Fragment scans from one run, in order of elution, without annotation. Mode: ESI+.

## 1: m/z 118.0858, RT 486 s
peak_list <- data.frame(masses = c(116.970, 118.087, 118.161, 118.235),
  heights = c(0.18, 1.00, 0.03, 0.10))

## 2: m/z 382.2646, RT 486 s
peak_list <- data.frame(masses = c(109.106, 117.072, 188.877, 219.088, 229.148, 237.099, 240.878, 245.157, 256.911, 324.194, 338.330, 340.129, 382.265),
  heights = c(0.12, 0.12, 0.09, 0.09, 0.19, 0.11, 0.10, 0.16, 0.12, 0.13, 0.07, 0.09, 1.00))

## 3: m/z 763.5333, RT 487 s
peak_list <- data.frame(masses = c(89.060, 109.091, 117.091, 254.111, 298.179, 304.984, 309.269, 311.068, 311.208, 316.107, 395.324, 423.293, 446.715, 452.958, 545.012, 598.569, 662.574, 684.276, 689.103, 701.410, 726.951, 763.537),
  heights = c(0.12, 0.05, 0.07, 0.05, 0.06, 0.06, 0.06, 0.06, 0.05, 0.05, 0.05, 0.04, 0.05, 0.08, 0.04, 0.05, 0.04, 0.05, 0.06, 0.05, 0.05, 1.00))

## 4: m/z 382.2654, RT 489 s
peak_list <- data.frame(masses = c(147.034, 173.098, 180.914, 184.888, 188.071, 219.094, 238.151, 309.152, 329.169, 334.827, 338.332, 347.087, 359.789, 382.271),
  heights = c(0.17, 0.38, 0.08, 0.16, 0.10, 0.25, 0.31, 0.14, 0.15, 0.28, 0.18, 0.36, 0.41, 1.00))

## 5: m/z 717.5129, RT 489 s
peak_list <- data.frame(masses = c(114.961, 123.116, 393.353, 401.262, 463.277, 505.333, 546.636, 585.445, 602.427, 603.432, 625.781, 652.424, 657.121, 657.486, 658.506, 665.441, 705.444, 712.957, 714.970, 715.465, 715.967, 717.513),
  heights = c(0.07, 0.07, 0.06, 0.09, 0.06, 0.05, 0.05, 0.15, 0.06, 0.05, 0.05, 0.08, 0.05, 0.34, 0.05, 0.05, 0.08, 0.05, 0.07, 0.05, 0.06, 1.00))

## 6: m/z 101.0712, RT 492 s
peak_list <- data.frame(masses = c(101.071, 101.107),
  heights = c(1.00, 0.21))

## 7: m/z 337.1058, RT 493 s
peak_list <- data.frame(masses = c(150.131, 164.154, 190.897, 271.858, 310.005, 333.887, 337.107),
  heights = c(0.30, 0.21, 0.05, 0.34, 0.19, 0.18, 1.00))

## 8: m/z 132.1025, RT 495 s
peak_list <- data.frame(masses = c(100.012, 106.016, 111.019, 115.964, 124.967, 132.099),
  heights = c(0.47, 0.33, 0.86, 0.60, 0.75, 1.00))

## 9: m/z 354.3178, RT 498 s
peak_list <- data.frame(masses = c(111.129, 176.971, 201.157, 277.286, 293.865, 305.065, 313.178, 313.298, 321.306, 330.875, 331.303, 332.309, 334.134, 349.335, 354.318),
  heights = c(0.31, 0.18, 0.36, 0.18, 0.21, 0.13, 0.23, 0.19, 0.04, 0.34, 0.68, 0.10, 0.12, 0.16, 1.00))

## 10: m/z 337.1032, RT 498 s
peak_list <- data.frame(masses = c(183.114, 190.898, 254.864, 268.268, 272.842, 284.875, 292.857, 298.298, 312.850, 335.238, 337.108),
  heights = c(0.13, 0.05, 0.23, 0.18, 0.03, 0.13, 0.15, 0.10, 0.14, 0.24, 1.00))

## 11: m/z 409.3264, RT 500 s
peak_list <- data.frame(masses = c(101.056, 213.200, 225.859, 275.198, 304.806, 322.871, 341.051, 363.945),
  heights = c(1.00, 0.25, 0.56, 0.52, 0.45, 0.70, 0.84, 0.23))

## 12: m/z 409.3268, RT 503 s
peak_list <- data.frame(masses = c(83.089, 282.278, 319.018, 322.958, 345.100, 364.843, 376.297, 409.333),
  heights = c(0.22, 0.11, 0.10, 0.10, 0.11, 0.10, 0.13, 1.00))

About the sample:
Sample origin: Homo sapiens
Acquired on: maXis
This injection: method: C18 reverse phase, ESI positive, maXis; clinical group: healthy; extract: ethanol-water 1:1; material: facial skin swab
Dataset: Shiseido skin samples
Accession: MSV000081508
